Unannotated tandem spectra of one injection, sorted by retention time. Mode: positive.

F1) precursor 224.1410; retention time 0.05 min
58.0652 <0.02>
60.0809 <0.03>
79.0547 <0.14>
91.0536 <0.02>
93.0706 <0.24>
94.0735 <0.05>
97.9698 <0.10>
99.9691 <0.01>
101.9513 <0.04>
102.9269 <0.02>
113.9640 <0.03>
119.0509 <0.02>
121.0658 <0.29>
122.0680 <0.04>
136.9345 <0.01>
137.9631 <0.03>
141.9350 <0.02>
141.9575 <0.07>
144.9128 <0.04>
149.9012 <0.01>
153.9124 <0.04>
165.0549 <1.00>
165.9139 <0.05>
166.0584 <0.10>
167.0613 <0.01>
167.9137 <0.10>
168.9483 <0.02>
169.9077 <0.02>
183.9661 <0.01>
185.8997 <0.03>
190.9268 <0.02>
193.9270 <0.01>

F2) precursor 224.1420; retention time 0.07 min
58.0655 <0.03>
60.0817 <0.04>
79.0547 <0.15>
91.0539 <0.06>
93.0708 <0.32>
97.9687 <0.09>
101.9499 <0.04>
119.0511 <0.06>
121.0662 <0.33>
122.0682 <0.03>
137.9678 <0.02>
138.9750 <0.02>
140.9510 <0.01>
141.9367 <0.04>
141.9594 <0.07>
144.9204 <0.01>
149.9055 <0.03>
152.9049 <0.02>
153.9099 <0.07>
165.0556 <1.00>
165.8987 <0.02>
165.9111 <0.05>
166.0589 <0.14>
167.0622 <0.01>
167.9139 <0.10>
168.9533 <0.04>
169.9097 <0.02>
182.9636 <0.06>
183.9237 <0.02>
183.9678 <0.02>
185.9033 <0.04>
190.9336 <0.02>

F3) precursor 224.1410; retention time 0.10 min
58.0663 <0.04>
60.0813 <0.02>
79.0547 <0.10>
91.0558 <0.02>
93.0701 <0.27>
94.0727 <0.03>
97.9688 <0.09>
99.9694 <0.01>
101.9501 <0.04>
113.9645 <0.02>
114.9496 <0.01>
119.0506 <0.02>
121.0659 <0.25>
122.0708 <0.04>
136.9338 <0.01>
137.9641 <0.01>
138.9692 <0.04>
141.9350 <0.02>
141.9591 <0.05>
145.9286 <0.02>
149.9040 <0.03>
153.9121 <0.04>
165.0555 <1.00>
165.9105 <0.03>
165.9194 <0.01>
166.0601 <0.09>
167.0587 <0.01>
167.9111 <0.09>
168.9481 <0.03>
169.9074 <0.02>
178.1221 <0.01>
182.9627 <0.02>
184.9652 <0.01>
185.9005 <0.02>
193.9303 <0.01>
196.9321 <0.01>

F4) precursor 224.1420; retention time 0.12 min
58.0652 <0.03>
60.0813 <0.03>
79.0547 <0.12>
93.0708 <0.27>
94.0745 <0.01>
97.9693 <0.10>
98.9714 <0.01>
101.9506 <0.04>
113.9655 <0.02>
119.0474 <0.02>
121.0654 <0.25>
122.0678 <0.03>
136.9338 <0.01>
137.9659 <0.02>
138.9725 <0.04>
139.9800 <0.01>
141.9330 <0.02>
141.9592 <0.06>
147.9022 <0.02>
149.9054 <0.02>
153.9130 <0.04>
165.0553 <1.00>
165.9127 <0.07>
166.0582 <0.12>
166.9093 <0.02>
166.9552 <0.01>
167.0578 <0.02>
167.9123 <0.07>
168.9492 <0.03>
169.9090 <0.03>
170.9241 <0.01>
182.9635 <0.02>
183.9194 <0.02>
184.9287 <0.02>
185.9020 <0.02>

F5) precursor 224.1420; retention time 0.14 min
58.0664 <0.06>
60.0803 <0.04>
79.0551 <0.06>
91.0561 <0.03>
93.0710 <0.35>
94.0724 <0.02>
97.9709 <0.08>
101.9528 <0.03>
119.0510 <0.03>
121.0662 <0.29>
122.0690 <0.04>
136.9316 <0.02>
137.9653 <0.06>
138.9711 <0.07>
139.9753 <0.01>
141.9586 <0.07>
149.9053 <0.02>
153.9113 <0.06>
153.9206 <0.03>
162.9271 <0.02>
165.0553 <1.00>
165.9107 <0.04>
165.9196 <0.02>
166.0592 <0.11>
167.9161 <0.11>
168.9481 <0.03>
169.9035 <0.03>
182.9627 <0.03>
183.9648 <0.01>
185.9012 <0.03>
185.9228 <0.01>

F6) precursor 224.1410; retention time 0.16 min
58.0644 <0.02>
60.0804 <0.02>
79.0547 <0.10>
91.0533 <0.02>
93.0704 <0.33>
94.0727 <0.02>
97.9702 <0.12>
101.9498 <0.03>
113.9662 <0.03>
119.0482 <0.02>
120.0572 <0.01>
121.0657 <0.29>
122.0675 <0.03>
137.9657 <0.05>
138.9692 <0.07>
141.9355 <0.02>
141.9591 <0.04>
142.9800 <0.02>
149.9047 <0.03>
153.9105 <0.05>
165.0559 <1.00>
165.1348 <0.01>
165.9090 <0.02>
166.0589 <0.09>
167.0620 <0.02>
167.9102 <0.09>
167.9244 <0.02>
168.9465 <0.03>
169.9078 <0.02>
171.9410 <0.01>
182.9622 <0.05>
185.9012 <0.05>
190.9301 <0.02>

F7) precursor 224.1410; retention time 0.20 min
58.0680 <0.04>
60.0808 <0.03>
79.0547 <0.08>
91.0556 <0.02>
93.0707 <0.32>
94.0736 <0.02>
97.9696 <0.10>
101.9515 <0.04>
113.9656 <0.01>
119.0500 <0.05>
120.0539 <0.01>
121.0658 <0.32>
122.0677 <0.04>
137.9669 <0.02>
138.9733 <0.02>
139.9673 <0.02>
139.9802 <0.02>
141.9386 <0.05>
141.9590 <0.04>
142.9398 <0.02>
142.9562 <0.01>
149.9046 <0.05>
153.9110 <0.04>
153.9260 <0.02>
165.0560 <1.00>
165.9126 <0.05>
166.0583 <0.10>
167.8998 <0.02>
167.9133 <0.06>
168.9494 <0.03>
169.9062 <0.02>
182.9652 <0.03>
185.8994 <0.04>
185.9600 <0.01>

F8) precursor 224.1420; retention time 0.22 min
58.0657 <0.03>
60.0793 <0.02>
79.0553 <0.09>
91.0541 <0.01>
93.0704 <0.33>
94.0746 <0.02>
97.9690 <0.10>
98.9701 <0.03>
99.9705 <0.02>
101.9512 <0.04>
102.9236 <0.01>
113.9665 <0.05>
119.0468 <0.02>
120.0510 <0.02>
121.0651 <0.33>
122.0702 <0.01>
136.9339 <0.02>
137.9624 <0.02>
138.9728 <0.05>
141.9363 <0.02>
141.9586 <0.05>
145.9254 <0.01>
149.9046 <0.01>
153.9156 <0.02>
165.0556 <1.00>
165.9142 <0.04>
166.0574 <0.13>
167.9124 <0.09>
168.9501 <0.02>
169.9069 <0.01>
182.8999 <0.02>
182.9620 <0.03>
183.9611 <0.02>
185.9040 <0.02>
185.9255 <0.02>
205.9079 <0.01>

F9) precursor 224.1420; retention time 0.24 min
58.0667 <0.03>
60.0796 <0.03>
79.0546 <0.06>
91.0552 <0.03>
93.0707 <0.32>
94.0741 <0.02>
97.9695 <0.09>
99.9709 <0.02>
101.9523 <0.02>
119.0507 <0.05>
121.0662 <0.34>
136.9325 <0.02>
137.9665 <0.04>
138.9734 <0.04>
141.9386 <0.02>
141.9592 <0.07>
142.9378 <0.01>
144.9166 <0.03>
147.9021 <0.02>
149.9049 <0.01>
153.9147 <0.04>
165.0551 <1.00>
165.9151 <0.03>
166.0587 <0.11>
167.0592 <0.02>
167.9122 <0.09>
168.9539 <0.01>
169.9088 <0.04>
178.1236 <0.01>
182.9632 <0.03>
183.9176 <0.01>
185.9037 <0.02>
190.9356 <0.03>

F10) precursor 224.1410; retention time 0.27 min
58.0648 <0.02>
60.0799 <0.03>
62.0160 <0.01>
79.0544 <0.09>
91.0576 <0.02>
93.0704 <0.34>
94.0742 <0.03>
97.9691 <0.11>
99.9674 <0.02>
101.9503 <0.03>
103.0562 <0.01>
113.9639 <0.03>
119.0514 <0.04>
121.0654 <0.28>
122.0661 <0.02>
135.9111 <0.01>
136.9291 <0.01>
137.9641 <0.04>
138.9707 <0.04>
140.9536 <0.02>
140.9973 <0.01>
141.9337 <0.04>
141.9606 <0.06>
142.9765 <0.02>
144.9182 <0.01>
153.9120 <0.04>
165.0554 <1.00>
165.9139 <0.04>
166.0574 <0.14>
167.0596 <0.02>
167.9128 <0.08>
168.9513 <0.03>
169.9026 <0.03>
182.9619 <0.05>
185.9040 <0.02>
190.9331 <0.02>

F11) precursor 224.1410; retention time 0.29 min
58.0664 <0.05>
60.0812 <0.02>
79.0544 <0.05>
91.0546 <0.02>
93.0704 <0.33>
94.0726 <0.01>
97.9693 <0.13>
99.9680 <0.01>
101.9501 <0.05>
103.0586 <0.01>
113.9643 <0.02>
119.0500 <0.02>
120.0595 <0.02>
121.0649 <0.24>
122.0679 <0.02>
137.9659 <0.02>
138.9733 <0.02>
141.9365 <0.03>
141.9605 <0.06>
142.9749 <0.01>
149.0274 <0.02>
153.9072 <0.02>
153.9208 <0.01>
165.0557 <1.00>
165.0787 <0.01>
165.9142 <0.04>
166.0583 <0.10>
167.0618 <0.02>
167.9121 <0.07>
168.9489 <0.02>
169.9085 <0.01>
182.9611 <0.03>
183.9471 <0.01>
185.9017 <0.02>

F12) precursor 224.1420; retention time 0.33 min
58.0658 <0.06>
60.0808 <0.03>
77.0385 <0.01>
79.0550 <0.06>
91.0542 <0.03>
93.0710 <0.37>
94.0734 <0.01>
97.9696 <0.15>
98.9721 <0.01>
99.9720 <0.01>
101.9508 <0.04>
102.9248 <0.02>
119.0506 <0.05>
121.0655 <0.26>
122.0712 <0.03>
137.9637 <0.04>
141.9378 <0.03>
141.9601 <0.07>
142.9396 <0.02>
142.9801 <0.01>
143.9553 <0.02>
144.9141 <0.01>
149.9058 <0.03>
152.9032 <0.02>
153.9111 <0.05>
165.0555 <1.00>
165.9098 <0.03>
166.0579 <0.10>
167.9112 <0.10>
168.9461 <0.04>
169.9037 <0.02>
179.1255 <0.01>
182.9613 <0.04>
183.9668 <0.01>
185.9009 <0.03>
190.9379 <0.01>

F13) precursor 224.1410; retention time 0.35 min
58.0658 <0.02>
60.0808 <0.03>
77.0384 <0.02>
79.0551 <0.04>
91.0558 <0.02>
93.0706 <0.34>
94.0728 <0.02>
97.9696 <0.12>
99.9702 <0.02>
101.9498 <0.05>
103.0524 <0.02>
113.9649 <0.02>
119.0507 <0.04>
121.0654 <0.33>
122.0688 <0.02>
135.8987 <0.01>
137.9633 <0.04>
137.9718 <0.02>
138.9713 <0.03>
141.9369 <0.03>
141.9610 <0.05>
142.9767 <0.02>
149.9098 <0.01>
153.9133 <0.04>
164.0440 <0.01>
165.0553 <1.00>
165.9129 <0.06>
166.0588 <0.11>
166.9127 <0.02>
166.9622 <0.03>
167.9117 <0.09>
168.9456 <0.02>
169.8975 <0.01>
169.9083 <0.02>
182.9614 <0.04>
185.8996 <0.03>

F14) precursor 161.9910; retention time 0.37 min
82.0145 <1.00>
83.0155 <0.16>
84.0122 <0.12>
85.9724 <0.01>
100.0245 <0.06>
103.0071 <0.03>
119.0027 <0.02>
121.9995 <0.02>
123.0417 <0.02>
124.9566 <0.08>
126.9998 <0.02>
131.0055 <0.02>
140.0079 <0.02>
143.9702 <0.03>
147.0426 <0.02>

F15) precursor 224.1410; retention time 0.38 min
58.0662 <0.05>
60.0805 <0.04>
79.0551 <0.10>
93.0702 <0.34>
94.0754 <0.03>
97.9701 <0.06>
101.9498 <0.05>
120.9555 <0.16>
121.0668 <0.34>
122.0668 <0.06>
122.9527 <0.04>
137.9620 <0.04>
138.9147 <0.03>
138.9661 <0.11>
140.9664 <0.03>
141.9384 <0.04>
144.9207 <0.03>
144.9386 <0.08>
145.0100 <0.04>
146.9955 <0.10>
148.9474 <0.04>
153.9104 <0.03>
161.9819 <0.08>
163.9769 <0.08>
165.0554 <1.00>
165.9106 <0.04>
166.0580 <0.07>
166.9594 <0.49>
167.9197 <0.03>
167.9605 <0.06>
168.9551 <0.09>
168.9642 <0.03>
175.9551 <0.03>
181.9076 <0.03>
182.9036 <0.15>
184.9659 <0.05>

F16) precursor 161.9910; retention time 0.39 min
80.9304 <0.02>
82.0145 <1.00>
83.0149 <0.14>
83.9298 <0.01>
84.0117 <0.12>
84.9592 <0.02>
85.9747 <0.01>
96.9621 <0.01>
100.0241 <0.04>
101.0251 <0.01>
102.9812 <0.01>
103.0063 <0.01>
119.0615 <0.01>
119.9961 <0.01>
121.9610 <0.03>
122.9635 <0.02>
123.0406 <0.03>
123.9528 <0.03>
124.9565 <0.21>
127.0018 <0.01>
140.0079 <0.02>
144.9720 <0.02>
146.9977 <0.01>

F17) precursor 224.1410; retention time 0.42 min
58.0651 <0.02>
60.0812 <0.01>
77.0357 <0.01>
79.0553 <0.07>
91.0537 <0.04>
93.0706 <0.33>
94.0722 <0.03>
119.0471 <0.05>
121.0651 <0.35>
122.0672 <0.06>
138.9138 <0.02>
141.9602 <0.02>
165.0559 <1.00>
165.0798 <0.02>
166.0595 <0.08>
182.9022 <0.02>

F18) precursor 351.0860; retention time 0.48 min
81.0326 <0.07>
97.0289 <0.07>
111.0454 <0.05>
128.0724 <0.16>
130.0499 <0.05>
130.0851 <0.06>
172.0592 <0.08>
174.0456 <0.07>
174.0786 <0.55>
182.0344 <0.06>
188.1019 <0.05>
191.1053 <0.12>
193.0688 <0.05>
194.0840 <0.11>
201.0902 <0.06>
203.1072 <0.08>
207.1145 <0.06>
208.0609 <0.69>
226.0736 <0.10>
237.1243 <0.10>
238.0723 <0.23>
245.0472 <0.07>
253.1188 <0.10>
255.1370 <0.05>
256.0828 <0.32>
257.0855 <0.05>
263.0649 <0.04>
269.1141 <1.00>
270.1186 <0.17>
272.0643 <0.06>
281.1132 <0.16>
299.1280 <0.17>
317.1348 <0.86>
318.1361 <0.15>
335.1453 <0.19>
335.1581 <0.08>

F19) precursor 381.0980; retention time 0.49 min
147.0665 <0.16>
188.0317 <0.18>
191.0404 <0.21>
193.0684 <0.19>
197.0391 <0.28>
201.0168 <0.73>
219.0265 <1.00>
321.9976 <0.34>

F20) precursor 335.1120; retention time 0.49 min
70.0638 <0.02>
97.0288 <0.02>
98.9862 <0.02>
110.0626 <0.04>
111.0483 <0.02>
112.0768 <0.13>
114.0558 <0.15>
114.0918 <0.05>
127.0398 <0.03>
129.1018 <0.02>
130.0545 <0.02>
150.0934 <0.02>
158.0810 <0.05>
175.1100 <0.08>
187.1095 <0.05>
199.9807 <0.04>
200.9831 <0.02>
203.0524 <0.02>
207.1100 <0.02>
208.0612 <0.05>
209.1286 <0.04>
211.1072 <0.02>
221.1291 <0.02>
238.0724 <0.02>
253.1189 <1.00>
254.1213 <0.13>
256.0747 <0.02>
265.1175 <0.06>
269.1124 <0.02>
283.1277 <0.09>
284.1364 <0.02>
299.1230 <0.03>
301.1407 <0.15>
302.1364 <0.02>
319.1500 <0.12>
320.1374 <0.02>

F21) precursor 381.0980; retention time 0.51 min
150.9522 <0.25>
156.0665 <0.22>
158.0811 <0.20>
175.1079 <0.38>
191.9534 <0.34>
201.0148 <1.00>
201.9560 <0.19>
203.0268 <0.24>
203.0859 <0.23>
208.0598 <0.21>
215.9767 <0.20>
219.0282 <0.74>
219.1365 <0.38>
220.0298 <0.22>
226.9908 <0.25>
270.9713 <0.61>
288.9755 <0.23>
288.9936 <0.20>
306.9926 <0.62>
337.1618 <0.92>

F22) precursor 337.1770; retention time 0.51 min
81.0337 <0.04>
97.0287 <0.05>
111.0450 <0.06>
112.0766 <0.05>
114.0922 <0.12>
130.0511 <0.06>
158.0822 <0.66>
159.0854 <0.05>
164.0721 <0.05>
172.0974 <0.04>
175.1085 <0.11>
176.0718 <0.05>
185.0930 <0.07>
187.1084 <0.06>
191.1181 <0.03>
192.0661 <0.03>
194.0816 <0.09>
208.0611 <0.52>
209.0643 <0.06>
209.1285 <0.03>
212.0920 <0.04>
221.1290 <0.07>
226.0714 <0.07>
237.1231 <0.06>
238.0718 <0.25>
239.1393 <0.03>
253.1189 <0.85>
254.1220 <0.13>
255.1320 <0.06>
256.0822 <0.25>
257.0842 <0.03>
265.1192 <0.10>
283.1295 <0.15>
301.1401 <1.00>
302.1430 <0.16>
319.1500 <0.18>

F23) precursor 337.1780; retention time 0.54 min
81.0337 <0.04>
97.0294 <0.04>
111.0456 <0.05>
112.0762 <0.06>
114.0922 <0.11>
129.1032 <0.03>
130.0506 <0.06>
153.1033 <0.04>
158.0820 <0.64>
159.0849 <0.04>
164.0714 <0.06>
175.1080 <0.12>
176.0709 <0.06>
185.0924 <0.07>
187.1087 <0.07>
192.0653 <0.03>
194.0828 <0.08>
208.0613 <0.55>
209.0644 <0.06>
209.1286 <0.03>
212.0934 <0.03>
221.1298 <0.08>
226.0716 <0.07>
237.1238 <0.05>
238.0720 <0.24>
239.0756 <0.04>
239.1385 <0.04>
253.1187 <0.89>
254.1220 <0.13>
255.1322 <0.06>
256.0821 <0.24>
265.1188 <0.10>
283.1287 <0.14>
301.1401 <1.00>
302.1432 <0.18>
319.1515 <0.18>

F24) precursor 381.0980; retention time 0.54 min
150.9496 <0.25>
153.0182 <0.40>
188.0290 <0.16>
197.0371 <0.17>
201.0160 <0.64>
201.9574 <0.21>
219.0281 <1.00>
226.9829 <0.27>
261.9800 <0.13>
262.9878 <0.13>
270.9727 <0.44>
287.0683 <0.24>
288.0421 <0.13>
288.9823 <0.31>
289.0006 <0.13>
291.0393 <0.13>
302.9688 <0.20>
306.9921 <0.35>
321.0452 <0.12>

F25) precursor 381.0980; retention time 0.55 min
150.9517 <0.29>
153.0173 <0.13>
159.0713 <0.11>
182.0332 <0.20>
191.9568 <0.19>
197.0447 <0.24>
201.0176 <0.73>
201.9543 <0.13>
218.9685 <0.30>
219.0275 <1.00>
226.9805 <0.47>
252.8298 <0.15>
264.9984 <0.16>
268.9766 <0.13>
270.9739 <0.48>
287.0689 <0.19>
288.9903 <0.31>
291.0429 <0.14>
302.9600 <0.14>
306.9890 <0.37>

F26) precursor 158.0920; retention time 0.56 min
58.9879 <0.03>
67.9916 <0.05>
69.0333 <0.03>
72.0448 <0.09>
76.9991 <0.11>
79.0223 <0.12>
84.0446 <0.09>
85.0283 <0.29>
86.0045 <0.21>
86.0288 <0.02>
87.0435 <0.04>
96.0834 <0.03>
97.9672 <0.03>
97.9956 <0.51>
98.9898 <0.07>
99.9905 <0.09>
102.0556 <0.04>
105.9792 <0.04>
107.0009 <1.00>
107.9999 <0.13>
108.9961 <0.09>
111.0927 <0.19>
112.0766 <0.07>
114.0933 <0.03>
114.9860 <0.04>
116.0064 <0.74>
117.0057 <0.10>
130.0504 <0.11>
130.0867 <0.45>
131.0905 <0.02>
137.0049 <0.03>
140.0703 <0.04>
142.0893 <0.03>
144.0669 <0.02>
144.9876 <0.06>
145.9998 <0.02>

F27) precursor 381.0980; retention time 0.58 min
62.9490 <0.30>
150.9545 <0.95>
177.0384 <0.23>
182.9624 <0.48>
187.0238 <0.29>
191.9561 <0.79>
196.9783 <0.21>
201.0152 <0.64>
201.9506 <0.27>
213.0468 <0.25>
218.9678 <0.46>
219.0279 <0.63>
220.0262 <0.23>
224.9895 <0.28>
226.9819 <0.96>
242.9940 <0.24>
252.8250 <0.60>
260.9754 <0.88>
268.9796 <0.39>
269.0497 <0.28>
270.9737 <0.84>
277.0296 <0.21>
283.8479 <0.21>
284.9529 <0.28>
284.9937 <0.21>
288.9747 <0.62>
288.9879 <0.60>
298.8296 <0.25>
302.9571 <0.77>
303.0040 <0.29>
304.9438 <0.28>
304.9794 <0.22>
306.9735 <0.41>
306.9912 <1.00>
307.0160 <0.34>
307.0667 <0.25>

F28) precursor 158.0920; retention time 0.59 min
63.9982 <0.02>
67.9936 <0.06>
69.0349 <0.04>
72.0433 <0.04>
76.9995 <0.15>
79.0219 <0.14>
84.0436 <0.04>
85.0287 <0.15>
86.0045 <0.18>
87.0042 <0.03>
90.9839 <0.02>
95.0108 <0.02>
97.9699 <0.04>
97.9948 <0.50>
98.9916 <0.08>
99.9901 <0.04>
105.9798 <0.10>
107.0011 <1.00>
107.9983 <0.20>
108.9947 <0.07>
111.0927 <0.07>
112.0775 <0.07>
114.9867 <0.10>
116.0066 <0.84>
117.0039 <0.08>
123.9925 <0.02>
130.0499 <0.04>
130.0879 <0.20>
131.0524 <0.02>
134.9220 <0.02>
137.0009 <0.04>
140.0708 <0.02>
144.9880 <0.12>
145.9878 <0.02>
149.9421 <0.03>
150.9561 <0.03>

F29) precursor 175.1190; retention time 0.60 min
67.9927 <0.01>
70.0657 <0.02>
76.9993 <0.03>
79.0218 <0.02>
84.0451 <0.33>
85.0280 <0.02>
86.0042 <0.06>
97.9949 <0.19>
98.9900 <0.03>
102.0532 <0.03>
107.0010 <0.34>
107.9957 <0.03>
108.9943 <0.03>
111.0941 <0.02>
112.0768 <0.04>
114.0559 <0.02>
116.0058 <0.29>
117.0051 <0.03>
118.0869 <0.01>
128.0682 <0.02>
129.1027 <0.22>
130.0497 <0.14>
130.0859 <0.04>
130.1043 <0.02>
132.9604 <0.01>
134.9572 <0.10>
134.9774 <0.03>
137.0027 <0.07>
138.0005 <0.01>
146.0075 <0.01>
147.0398 <0.01>
157.0989 <0.01>
158.0820 <1.00>
159.0858 <0.09>
160.0879 <0.02>

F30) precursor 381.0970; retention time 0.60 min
79.0258 <0.18>
150.9516 <0.39>
154.0192 <0.13>
159.0449 <0.12>
191.9535 <0.43>
192.9684 <0.14>
199.9797 <0.27>
201.0033 <0.13>
201.9568 <0.24>
202.9664 <0.23>
205.9723 <0.13>
212.0190 <0.13>
212.9260 <0.13>
215.9689 <0.17>
218.9683 <0.50>
218.9853 <0.20>
219.0227 <0.46>
226.9814 <0.73>
227.9769 <0.16>
246.9798 <0.23>
252.8216 <0.41>
260.9803 <0.41>
262.9644 <0.14>
270.9735 <0.85>
280.9570 <0.27>
284.9521 <0.17>
285.0472 <0.17>
285.9507 <0.19>
288.0518 <0.14>
288.9841 <1.00>
298.8325 <0.13>
299.8982 <0.19>
303.7944 <0.14>
303.9619 <0.15>
303.9749 <0.13>
306.9936 <0.37>

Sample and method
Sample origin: Camellia sinensis
This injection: material: green tea
Study: Interlaboratory Comparison of Untargeted Mass Spectrometry Data Uncovers Underlying Causes for Variability
